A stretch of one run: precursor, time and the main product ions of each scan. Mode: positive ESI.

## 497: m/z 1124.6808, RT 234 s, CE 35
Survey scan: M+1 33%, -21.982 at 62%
863.458 [2]; 864.524 [4]; 882.508 [1]; 899.485 [2]; 949.566 [2]
967.716 [1]; 994.497 [4]; 995.462 [7]; 1022.676 [1]; 1037.660 [2]
1038.573 [5]; 1062.764 [1]; 1065.501 [30]; 1066.530 [100]; 1067.598 [9]
1096.619 [3]; 1105.711 [7]; 1106.542 [22]; 1107.547 [2]

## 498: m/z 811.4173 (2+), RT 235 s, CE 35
308.133 [5]; 421.274 [3]; 439.296 [2]; 456.104 [3]; 555.310 [2]
657.515 [2]; 665.842 [23]; 666.561 [18]; 671.428 [5]; 679.747 [44]
680.438 [73]; 681.409 [5]; 722.592 [30]; 723.452 [6]; 727.696 [10]
728.539 [4]; 736.246 [73]; 736.948 [100]; 737.849 [4]; 780.441 [3]
787.786 [12]; 788.543 [16]; 793.050 [10]; 793.951 [7]; 994.362 [7]
995.310 [4]; 1065.316 [13]; 1066.327 [10]; 1067.422 [3]; 1164.477 [31]
1165.527 [22]; 1166.604 [8]; 1221.490 [16]; 1222.493 [12]; 1223.554 [4]
1359.490 [2]

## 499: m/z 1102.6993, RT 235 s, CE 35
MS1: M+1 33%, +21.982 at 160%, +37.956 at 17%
338.874 [5]; 340.158 [2]; 372.242 [3]; 391.203 [7]; 485.211 [15]
486.281 [19]; 487.243 [7]; 504.184 [5]; 505.077 [2]; 514.252 [5]
515.253 [4]; 536.338 [3]; 537.157 [3]; 598.415 [3]; 599.764 [3]
607.218 [9]; 608.300 [6]; 632.321 [3]; 633.053 [4]; 638.008 [4]
647.168 [17]; 648.306 [25]; 665.260 [79]; 666.333 [100]; 746.409 [3]
834.377 [3]; 835.314 [4]; 874.626 [4]; 892.171 [10]; 893.190 [10]
971.253 [7]; 988.431 [2]; 989.459 [7]; 1044.349 [31]; 1074.304 [2]
1084.428 [33]

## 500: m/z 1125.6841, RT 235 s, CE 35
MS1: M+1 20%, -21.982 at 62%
864.621 [3]; 865.560 [3]; 899.539 [1]; 900.539 [1]; 950.518 [1]
967.502 [1]; 968.556 [1]; 995.462 [2]; 996.573 [8]; 1039.599 [7]
1063.626 [2]; 1065.355 [2]; 1066.668 [35]; 1067.550 [100]; 1068.516 [8]
1079.581 [1]; 1097.708 [3]; 1106.645 [5]; 1107.596 [34]; 1108.660 [3]

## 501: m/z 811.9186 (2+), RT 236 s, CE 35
308.202 [3]; 309.198 [2]; 456.256 [2]; 658.054 [4]; 666.407 [37]
667.429 [4]; 671.654 [6]; 680.141 [58]; 680.882 [51]; 722.775 [16]
723.485 [15]; 727.752 [6]; 728.482 [4]; 736.717 [100]; 737.427 [75]
738.487 [3]; 781.382 [2]; 788.549 [24]; 789.412 [4]; 793.651 [11]
794.409 [7]; 795.099 [3]; 994.480 [3]; 995.427 [6]; 1065.364 [6]
1066.392 [10]; 1067.375 [5]; 1164.434 [11]; 1165.494 [25]; 1166.411 [16]
1167.346 [3]; 1221.440 [5]; 1222.504 [15]; 1223.448 [10]; 1224.413 [3]
1359.611 [3]

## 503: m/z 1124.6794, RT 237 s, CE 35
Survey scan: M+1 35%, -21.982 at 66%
863.377 [1]; 864.433 [4]; 881.771 [1]; 899.544 [2]; 949.582 [2]
967.605 [1]; 994.482 [4]; 995.558 [9]; 1037.711 [3]; 1038.588 [6]
1062.638 [2]; 1065.708 [38]; 1066.563 [100]; 1067.554 [8]; 1096.503 [3]
1105.623 [7]; 1106.559 [28]; 1107.689 [2]

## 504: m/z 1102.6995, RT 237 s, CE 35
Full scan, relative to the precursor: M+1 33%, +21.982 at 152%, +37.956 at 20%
339.308 [8]; 372.356 [3]; 391.403 [2]; 394.237 [2]; 485.205 [11]
486.250 [18]; 487.271 [6]; 504.262 [2]; 519.193 [2]; 535.117 [2]
536.234 [3]; 537.268 [3]; 598.753 [2]; 607.168 [5]; 608.211 [9]
631.992 [3]; 647.357 [18]; 648.267 [25]; 649.561 [2]; 665.159 [63]
666.228 [100]; 731.266 [2]; 745.721 [2]; 834.339 [5]; 835.093 [2]
858.989 [2]; 860.353 [2]; 874.325 [2]; 892.122 [6]; 893.038 [3]
971.334 [2]; 989.402 [3]; 1016.519 [2]; 1044.160 [34]; 1074.339 [4]
1084.459 [43]

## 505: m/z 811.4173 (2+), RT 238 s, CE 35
308.201 [4]; 407.019 [2]; 421.226 [2]; 439.042 [2]; 456.297 [2]
538.243 [2]; 626.340 [2]; 666.117 [28]; 666.946 [8]; 671.309 [2]
671.990 [2]; 679.712 [22]; 680.379 [53]; 681.375 [4]; 713.870 [2]
722.646 [15]; 723.536 [7]; 727.405 [2]; 728.100 [8]; 736.669 [100]
737.415 [22]; 788.219 [21]; 789.158 [2]; 793.193 [6]; 793.951 [6]
994.329 [5]; 995.479 [4]; 1065.335 [11]; 1066.445 [7]; 1067.382 [2]
1164.455 [14]; 1165.514 [16]; 1166.517 [6]; 1221.563 [9]; 1222.462 [11]
1223.599 [5]

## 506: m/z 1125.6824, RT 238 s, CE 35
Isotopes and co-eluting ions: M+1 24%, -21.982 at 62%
864.443 [2]; 865.435 [4]; 900.383 [2]; 950.503 [2]; 995.679 [4]
996.654 [7]; 1038.581 [2]; 1039.546 [6]; 1063.675 [2]; 1066.484 [30]
1067.551 [100]; 1068.562 [7]; 1079.619 [1]; 1097.619 [3]; 1105.855 [1]
1106.718 [7]; 1107.572 [27]; 1108.584 [2]

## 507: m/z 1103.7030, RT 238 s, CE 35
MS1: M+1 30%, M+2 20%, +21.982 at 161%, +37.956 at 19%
339.166 [11]; 340.197 [5]; 357.252 [4]; 393.213 [5]; 430.106 [8]
440.280 [5]; 486.210 [21]; 487.302 [24]; 505.308 [11]; 506.361 [7]
514.359 [10]; 537.111 [7]; 580.473 [7]; 608.038 [18]; 609.508 [3]
621.328 [5]; 633.313 [5]; 634.072 [5]; 637.385 [5]; 647.186 [8]
648.226 [20]; 649.344 [31]; 665.206 [38]; 666.234 [100]; 667.306 [96]
713.416 [3]; 875.145 [8]; 876.363 [14]; 891.963 [4]; 893.364 [11]
989.181 [5]; 990.377 [11]; 1044.720 [14]; 1045.505 [19]; 1075.489 [6]
1085.563 [51]

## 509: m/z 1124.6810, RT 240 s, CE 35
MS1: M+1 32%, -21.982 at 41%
863.438 [2]; 864.451 [4]; 899.560 [1]; 949.506 [2]; 994.574 [2]
995.542 [8]; 1037.492 [1]; 1038.569 [6]; 1062.633 [2]; 1065.580 [23]
1066.593 [100]; 1067.504 [10]; 1096.635 [3]; 1105.744 [6]; 1106.587 [26]
1107.646 [3]

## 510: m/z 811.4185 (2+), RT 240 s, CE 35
308.164 [3]; 456.116 [2]; 538.223 [2]; 609.251 [2]; 657.670 [2]
665.773 [10]; 666.458 [15]; 671.576 [2]; 679.710 [28]; 680.468 [48]
681.404 [3]; 714.340 [2]; 722.657 [18]; 723.476 [5]; 727.653 [7]
728.672 [3]; 736.580 [100]; 737.471 [22]; 780.190 [3]; 781.386 [2]
788.111 [11]; 789.118 [4]; 793.036 [8]; 793.877 [4]; 994.411 [3]
995.440 [2]; 1065.380 [7]; 1066.388 [7]; 1067.565 [2]; 1136.746 [3]
1164.434 [13]; 1165.492 [16]; 1166.467 [4]; 1221.453 [9]; 1222.475 [7]
1223.496 [4]

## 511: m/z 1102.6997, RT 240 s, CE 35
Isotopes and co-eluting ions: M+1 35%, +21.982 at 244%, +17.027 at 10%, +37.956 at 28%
339.062 [4]; 340.149 [8]; 357.319 [2]; 388.822 [2]; 391.339 [2]
392.247 [4]; 485.333 [15]; 486.253 [19]; 504.185 [4]; 505.193 [3]
514.145 [5]; 599.197 [2]; 607.225 [10]; 608.327 [12]; 622.330 [2]
632.971 [8]; 638.333 [3]; 647.416 [25]; 648.252 [21]; 665.233 [79]
666.255 [100]; 731.513 [3]; 746.195 [4]; 746.990 [3]; 833.453 [3]
834.763 [9]; 835.588 [3]; 860.293 [4]; 875.285 [3]; 892.331 [10]
893.286 [5]; 971.418 [7]; 989.210 [5]; 1044.304 [31]; 1074.165 [2]
1084.521 [37]

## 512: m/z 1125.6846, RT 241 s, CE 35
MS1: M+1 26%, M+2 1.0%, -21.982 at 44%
864.433 [3]; 865.362 [4]; 899.632 [2]; 900.557 [1]; 913.657 [1]
949.509 [1]; 950.385 [3]; 995.493 [4]; 996.648 [9]; 1038.592 [1]
1039.540 [5]; 1040.561 [1]; 1063.539 [2]; 1064.799 [1]; 1065.914 [4]
1066.682 [36]; 1067.577 [100]; 1068.639 [8]; 1096.441 [1]; 1097.549 [3]
1106.485 [4]; 1107.540 [28]; 1108.709 [2]

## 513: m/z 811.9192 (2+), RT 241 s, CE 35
308.166 [4]; 309.070 [2]; 665.712 [6]; 666.622 [29]; 667.465 [5]
680.429 [100]; 681.340 [13]; 681.954 [4]; 722.674 [12]; 723.438 [16]
728.237 [6]; 728.928 [4]; 736.699 [74]; 737.393 [89]; 738.641 [2]
780.268 [2]; 781.316 [2]; 788.657 [19]; 789.294 [8]; 793.709 [5]
794.532 [7]; 994.569 [4]; 995.592 [6]; 996.519 [4]; 1065.529 [6]
1066.427 [9]; 1067.450 [9]; 1068.363 [2]; 1164.538 [13]; 1165.478 [20]
1166.414 [19]; 1167.562 [4]; 1221.596 [6]; 1222.534 [13]; 1223.435 [13]
1360.560 [3]

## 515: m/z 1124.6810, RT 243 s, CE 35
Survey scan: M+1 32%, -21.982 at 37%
768.353 [1]; 820.455 [1]; 863.398 [2]; 864.407 [4]; 882.439 [1]
898.459 [1]; 899.522 [2]; 948.656 [2]; 949.631 [3]; 967.478 [1]
994.534 [3]; 995.530 [9]; 1037.835 [3]; 1038.632 [7]; 1062.627 [2]
1065.690 [40]; 1066.564 [100]; 1067.612 [7]; 1095.481 [1]; 1096.612 [3]
1105.709 [8]; 1106.582 [29]; 1107.539 [2]

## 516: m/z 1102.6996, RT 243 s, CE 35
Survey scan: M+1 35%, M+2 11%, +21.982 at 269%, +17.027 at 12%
339.300 [10]; 357.083 [3]; 358.192 [3]; 371.908 [2]; 391.154 [6]
423.156 [2]; 485.340 [18]; 486.255 [39]; 487.290 [10]; 504.532 [8]
505.401 [5]; 515.347 [3]; 536.160 [6]; 537.404 [5]; 607.291 [13]
608.323 [15]; 620.273 [3]; 633.219 [3]; 637.518 [2]; 638.390 [5]
647.320 [21]; 648.349 [28]; 665.218 [84]; 666.302 [100]; 712.432 [2]
834.340 [2]; 835.508 [5]; 858.377 [2]; 860.246 [9]; 876.272 [3]
892.316 [12]; 893.258 [5]; 971.360 [6]; 989.307 [10]; 1044.166 [33]
1084.563 [42]

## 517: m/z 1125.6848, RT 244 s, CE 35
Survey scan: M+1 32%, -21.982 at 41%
768.415 [1]; 863.860 [1]; 864.592 [2]; 865.483 [2]; 882.654 [1]
900.505 [2]; 950.363 [2]; 995.431 [3]; 996.437 [7]; 1038.602 [2]
1039.639 [5]; 1040.631 [1]; 1063.632 [2]; 1065.271 [3]; 1066.487 [24]
1067.520 [100]; 1068.633 [7]; 1097.483 [3]; 1106.587 [7]; 1107.553 [28]
1108.590 [2]

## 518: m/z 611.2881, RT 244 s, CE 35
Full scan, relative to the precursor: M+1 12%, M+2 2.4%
174.125 [4]; 175.217 [2]; 192.143 [1]; 195.083 [14]; 196.086 [8]
223.931 [3]; 225.224 [1]; 236.186 [6]; 237.292 [4]; 336.164 [2]
337.172 [3]; 349.206 [2]; 354.247 [1]; 365.213 [5]; 366.232 [13]
367.237 [3]; 368.188 [5]; 369.171 [7]; 381.268 [2]; 397.221 [36]
398.235 [85]; 399.238 [13]; 404.195 [2]; 405.209 [2]; 435.346 [3]
436.178 [5]; 437.145 [13]; 438.195 [2]; 448.157 [45]; 449.165 [100]
450.251 [18]; 561.256 [2]; 578.214 [27]; 579.331 [7]; 592.112 [3]
593.160 [3]

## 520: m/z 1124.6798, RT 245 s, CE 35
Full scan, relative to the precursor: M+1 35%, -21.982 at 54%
768.427 [1]; 863.463 [3]; 864.400 [4]; 881.550 [1]; 898.344 [2]
899.545 [2]; 948.577 [2]; 949.539 [2]; 967.581 [1]; 994.533 [6]
995.531 [8]; 1037.574 [3]; 1038.570 [5]; 1061.755 [1]; 1062.642 [1]
1065.515 [67]; 1066.522 [100]; 1067.519 [6]; 1095.531 [2]; 1096.550 [4]
1105.558 [15]; 1106.555 [27]; 1107.472 [2]

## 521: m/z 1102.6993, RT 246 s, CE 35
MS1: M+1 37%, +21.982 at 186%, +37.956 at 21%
339.230 [8]; 391.266 [2]; 456.251 [3]; 485.221 [12]; 486.239 [16]
487.222 [11]; 504.225 [3]; 505.295 [4]; 514.205 [2]; 515.080 [3]
535.331 [2]; 536.205 [4]; 537.172 [3]; 598.240 [3]; 607.210 [7]
608.230 [8]; 632.337 [2]; 637.107 [4]; 647.290 [25]; 648.192 [26]
665.198 [56]; 666.323 [100]; 747.141 [2]; 779.149 [4]; 834.413 [2]
857.698 [2]; 875.673 [3]; 892.286 [5]; 893.293 [9]; 971.009 [5]
989.499 [7]; 999.454 [3]; 1044.380 [29]; 1066.612 [2]; 1083.900 [5]
1084.559 [25]

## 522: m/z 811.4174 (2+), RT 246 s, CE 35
308.275 [4]; 438.930 [3]; 456.215 [1]; 538.217 [2]; 657.364 [3]
665.784 [14]; 666.505 [13]; 680.053 [70]; 680.935 [11]; 682.056 [2]
714.132 [2]; 722.301 [9]; 723.032 [13]; 727.650 [6]; 728.477 [3]
736.546 [100]; 737.475 [17]; 780.376 [2]; 788.116 [16]; 788.910 [3]
792.675 [3]; 793.509 [7]; 994.337 [5]; 995.426 [3]; 1065.429 [9]
1066.403 [6]; 1067.326 [2]; 1136.426 [2]; 1137.467 [1]; 1164.432 [18]
1165.468 [14]; 1166.483 [4]; 1221.487 [10]; 1222.488 [7]; 1223.430 [2]
1359.549 [2]

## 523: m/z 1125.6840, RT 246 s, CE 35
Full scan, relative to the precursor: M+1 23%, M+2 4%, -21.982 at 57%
857.741 [1]; 864.062 [2]; 865.545 [3]; 882.523 [1]; 900.548 [3]
949.991 [1]; 950.653 [1]; 995.429 [3]; 996.631 [9]; 1038.487 [1]
1039.570 [7]; 1063.627 [2]; 1065.394 [2]; 1066.764 [31]; 1067.561 [100]
1068.629 [9]; 1079.537 [1]; 1097.600 [3]; 1106.866 [3]; 1107.581 [33]
1108.752 [3]

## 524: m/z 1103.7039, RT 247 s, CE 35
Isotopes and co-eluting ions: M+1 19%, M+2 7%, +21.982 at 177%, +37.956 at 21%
339.285 [7]; 340.034 [7]; 358.030 [11]; 391.352 [6]; 423.173 [4]
458.165 [6]; 485.330 [12]; 486.271 [9]; 487.335 [11]; 505.205 [9]
516.260 [8]; 599.266 [4]; 607.158 [4]; 609.402 [7]; 633.065 [5]
634.082 [5]; 639.447 [5]; 647.487 [16]; 648.366 [25]; 649.294 [9]
665.300 [31]; 666.178 [60]; 667.217 [100]; 747.305 [5]; 762.426 [5]
818.453 [7]; 834.522 [7]; 860.521 [13]; 877.258 [11]; 892.670 [9]
893.466 [12]; 894.389 [15]; 990.437 [12]; 1044.617 [13]; 1045.470 [27]
1085.420 [54]

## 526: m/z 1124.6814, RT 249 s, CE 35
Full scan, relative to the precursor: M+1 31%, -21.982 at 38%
863.439 [1]; 864.423 [3]; 882.421 [1]; 899.527 [2]; 949.553 [2]
994.511 [3]; 995.527 [8]; 1037.601 [2]; 1038.536 [6]; 1062.635 [2]
1065.682 [32]; 1066.569 [100]; 1067.550 [7]; 1078.550 [1]; 1095.742 [1]
1096.564 [3]; 1105.630 [6]; 1106.570 [25]; 1107.675 [2]

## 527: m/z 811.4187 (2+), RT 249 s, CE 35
308.228 [6]; 421.211 [3]; 439.043 [3]; 456.166 [2]; 538.454 [3]
609.317 [2]; 665.765 [13]; 666.444 [24]; 671.558 [2]; 680.087 [94]
680.953 [17]; 682.377 [2]; 722.668 [24]; 723.489 [6]; 727.640 [9]
728.429 [5]; 736.245 [59]; 736.965 [100]; 780.541 [3]; 788.136 [23]
789.125 [4]; 793.031 [10]; 793.884 [8]; 994.411 [6]; 995.430 [4]
1065.502 [13]; 1066.483 [7]; 1067.454 [2]; 1137.513 [2]; 1164.446 [29]
1165.428 [24]; 1166.421 [8]; 1221.446 [14]; 1222.493 [11]; 1223.375 [4]
1358.532 [2]

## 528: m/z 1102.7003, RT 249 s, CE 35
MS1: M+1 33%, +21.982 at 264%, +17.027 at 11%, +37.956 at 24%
339.134 [6]; 340.083 [2]; 358.252 [2]; 372.354 [2]; 374.817 [2]
485.212 [17]; 486.302 [15]; 487.300 [3]; 504.253 [7]; 505.132 [5]
514.138 [6]; 515.001 [2]; 536.354 [3]; 579.284 [2]; 607.212 [11]
608.256 [9]; 630.124 [2]; 632.423 [3]; 633.181 [2]; 637.441 [2]
647.341 [14]; 648.239 [28]; 665.205 [58]; 666.223 [100]; 745.070 [2]
834.122 [2]; 835.143 [3]; 860.422 [5]; 874.281 [5]; 892.235 [7]
893.112 [4]; 971.418 [7]; 989.244 [3]; 1044.413 [22]; 1074.442 [3]
1084.563 [39]

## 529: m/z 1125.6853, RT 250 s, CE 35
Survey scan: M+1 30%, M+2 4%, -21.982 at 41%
864.401 [1]; 865.489 [2]; 900.614 [1]; 996.345 [9]; 1023.693 [1]
1038.710 [1]; 1039.535 [5]; 1063.559 [2]; 1065.875 [3]; 1067.402 [100]
1068.618 [5]; 1097.615 [3]; 1106.866 [2]; 1107.548 [24]; 1108.574 [3]

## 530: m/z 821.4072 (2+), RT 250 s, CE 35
396.204 [26]; 421.304 [23]; 478.267 [59]; 659.759 [17]; 660.651 [20]
668.298 [52]; 669.047 [30]; 677.043 [45]; 682.133 [40]; 682.898 [26]
685.279 [21]; 690.824 [17]; 694.086 [18]; 702.171 [30]; 725.408 [20]
730.197 [20]; 733.464 [38]; 738.902 [71]; 771.057 [17]; 790.651 [21]
799.026 [34]; 804.006 [54]; 804.935 [30]; 962.377 [26]; 1076.348 [19]
1133.346 [42]; 1141.514 [21]; 1142.524 [17]; 1169.379 [77]; 1170.622 [20]
1209.648 [21]; 1226.391 [100]; 1227.485 [34]; 1246.369 [50]; 1247.049 [44]
1363.500 [27]

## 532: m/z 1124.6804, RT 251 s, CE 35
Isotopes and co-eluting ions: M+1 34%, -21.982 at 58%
863.436 [2]; 864.453 [4]; 881.709 [1]; 882.555 [1]; 899.436 [3]
948.547 [1]; 949.710 [2]; 994.659 [2]; 995.599 [7]; 1037.589 [2]
1038.575 [5]; 1062.742 [1]; 1065.663 [23]; 1066.533 [100]; 1067.584 [11]
1096.516 [4]; 1105.637 [5]; 1106.553 [27]; 1107.650 [3]

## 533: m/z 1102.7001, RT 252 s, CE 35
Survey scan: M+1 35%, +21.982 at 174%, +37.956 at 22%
339.312 [11]; 340.190 [4]; 357.233 [2]; 371.912 [3]; 373.387 [2]
391.199 [6]; 392.360 [3]; 485.185 [13]; 486.073 [18]; 487.096 [9]
504.200 [5]; 505.195 [4]; 514.184 [8]; 515.289 [5]; 536.279 [3]
607.322 [10]; 608.313 [14]; 632.371 [6]; 633.213 [3]; 646.532 [3]
647.156 [22]; 648.291 [28]; 649.547 [2]; 665.234 [66]; 666.246 [100]
746.382 [5]; 834.512 [4]; 860.236 [5]; 875.347 [2]; 892.268 [11]
893.404 [13]; 970.990 [3]; 989.399 [7]; 1044.314 [48]; 1074.826 [2]
1084.483 [36]

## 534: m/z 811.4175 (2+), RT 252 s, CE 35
308.186 [3]; 421.245 [2]; 439.212 [2]; 456.295 [2]; 538.250 [2]
666.074 [22]; 666.936 [4]; 671.034 [2]; 671.883 [2]; 680.063 [66]
680.979 [12]; 722.305 [9]; 723.024 [11]; 727.494 [3]; 728.427 [3]
736.542 [100]; 737.414 [16]; 780.428 [2]; 788.059 [16]; 788.908 [2]
793.140 [7]; 793.989 [5]; 994.454 [4]; 995.513 [2]; 1065.430 [10]
1066.435 [6]; 1067.415 [2]; 1136.484 [2]; 1137.568 [1]; 1164.504 [20]
1165.446 [16]; 1166.503 [5]; 1221.429 [11]; 1222.502 [7]; 1223.490 [3]
1358.517 [2]

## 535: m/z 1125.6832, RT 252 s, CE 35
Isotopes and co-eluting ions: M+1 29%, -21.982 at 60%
769.584 [1]; 864.527 [2]; 865.369 [3]; 950.553 [1]; 968.489 [1]
978.531 [1]; 995.412 [3]; 996.581 [7]; 1038.915 [3]; 1039.551 [5]
1063.538 [3]; 1066.382 [13]; 1067.499 [100]; 1068.578 [6]; 1079.438 [1]
1097.542 [4]; 1106.855 [4]; 1107.625 [28]; 1108.544 [2]

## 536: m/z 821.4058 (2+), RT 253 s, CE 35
478.260 [56]; 577.190 [38]; 583.185 [41]; 648.358 [59]; 660.241 [32]
668.394 [77]; 673.956 [40]; 677.027 [70]; 682.236 [73]; 682.863 [28]
684.159 [28]; 693.334 [37]; 701.880 [33]; 725.202 [63]; 729.998 [30]
733.459 [78]; 738.506 [29]; 790.424 [33]; 791.512 [22]; 795.379 [29]
799.091 [97]; 803.993 [100]; 963.260 [29]; 1059.365 [36]; 1070.289 [56]
1076.602 [24]; 1133.492 [77]; 1134.423 [36]; 1141.453 [33]; 1169.393 [78]
1170.335 [42]; 1226.420 [93]; 1227.305 [61]; 1246.585 [98]; 1247.552 [32]
1363.602 [33]

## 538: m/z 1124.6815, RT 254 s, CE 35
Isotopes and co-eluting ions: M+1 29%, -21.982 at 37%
863.590 [2]; 864.425 [3]; 898.802 [1]; 899.581 [2]; 949.714 [2]
994.705 [2]; 995.553 [8]; 996.576 [1]; 1038.532 [6]; 1062.618 [2]
1065.707 [16]; 1066.519 [100]; 1067.637 [12]; 1078.685 [1]; 1096.574 [5]
1106.510 [29]; 1107.708 [3]

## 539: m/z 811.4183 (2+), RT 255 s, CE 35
308.174 [4]; 421.289 [2]; 456.150 [3]; 657.640 [4]; 665.774 [13]
666.376 [21]; 667.497 [2]; 679.494 [6]; 680.112 [86]; 680.977 [17]
722.653 [26]; 723.525 [4]; 727.737 [8]; 728.587 [4]; 736.223 [57]
736.930 [100]; 737.958 [3]; 780.277 [3]; 788.194 [31]; 789.374 [3]
793.007 [6]; 793.717 [5]; 794.459 [3]; 994.382 [8]; 995.326 [6]
1065.382 [12]; 1066.462 [10]; 1067.506 [2]; 1136.478 [2]; 1164.465 [25]
1165.465 [20]; 1166.382 [10]; 1221.415 [16]; 1222.463 [14]; 1223.524 [4]
1359.574 [2]

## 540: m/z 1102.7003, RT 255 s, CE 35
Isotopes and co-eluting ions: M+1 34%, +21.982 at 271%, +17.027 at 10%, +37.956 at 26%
339.284 [9]; 340.246 [4]; 354.354 [3]; 391.393 [4]; 485.314 [21]
486.339 [18]; 487.219 [6]; 504.203 [7]; 505.324 [4]; 514.091 [4]
515.315 [3]; 536.315 [3]; 580.189 [3]; 607.019 [8]; 608.194 [9]
633.098 [3]; 638.345 [3]; 647.231 [20]; 648.310 [32]; 650.519 [3]
665.240 [66]; 666.336 [100]; 745.448 [4]; 746.069 [4]; 834.406 [3]
835.665 [3]; 860.424 [3]; 875.352 [4]; 891.331 [3]; 892.319 [10]
893.381 [11]; 988.290 [3]; 989.398 [5]; 1044.393 [28]; 1074.115 [4]
1084.586 [41]

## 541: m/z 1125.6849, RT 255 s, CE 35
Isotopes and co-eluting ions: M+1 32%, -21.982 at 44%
769.433 [1]; 858.459 [1]; 864.506 [3]; 865.559 [4]; 899.524 [1]
900.591 [2]; 950.500 [3]; 968.520 [1]; 995.540 [3]; 996.505 [7]
1038.753 [2]; 1039.656 [6]; 1063.611 [1]; 1065.609 [2]; 1066.752 [30]
1067.554 [100]; 1068.542 [6]; 1097.537 [3]; 1106.853 [5]; 1107.563 [27]
1108.611 [3]

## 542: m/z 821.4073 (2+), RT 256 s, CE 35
478.174 [27]; 479.153 [15]; 577.268 [25]; 583.271 [24]; 648.508 [18]
659.665 [23]; 668.364 [100]; 673.583 [17]; 676.823 [34]; 680.286 [15]
682.231 [69]; 682.953 [37]; 690.808 [26]; 695.694 [15]; 702.156 [21]
724.734 [30]; 729.992 [16]; 733.348 [17]; 739.123 [43]; 789.855 [22]
798.487 [14]; 799.245 [20]; 804.437 [74]; 1070.574 [25]; 1076.422 [15]
1133.325 [43]; 1134.333 [17]; 1141.428 [19]; 1169.427 [60]; 1170.333 [26]
1200.655 [32]; 1226.443 [64]; 1227.441 [36]; 1246.432 [40]; 1247.526 [25]
1363.655 [22]

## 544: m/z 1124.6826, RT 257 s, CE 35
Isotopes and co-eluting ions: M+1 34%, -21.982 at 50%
768.437 [1]; 863.506 [3]; 864.475 [4]; 882.564 [1]; 898.513 [2]
899.470 [2]; 948.526 [2]; 949.561 [2]; 994.502 [6]; 995.519 [9]
1037.527 [3]; 1038.561 [6]; 1062.740 [2]; 1065.535 [62]; 1066.528 [100]
1067.520 [7]; 1078.515 [1]; 1095.558 [2]; 1096.657 [3]; 1105.571 [14]
1106.568 [25]; 1107.538 [2]

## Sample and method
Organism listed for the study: Spinacia oleracea
Mass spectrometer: LTQ-FT (Thermo Fisher Scientific)
Sample: cultivar: Nihon; treatment: no film; organism: Spinacia oleracea
Repository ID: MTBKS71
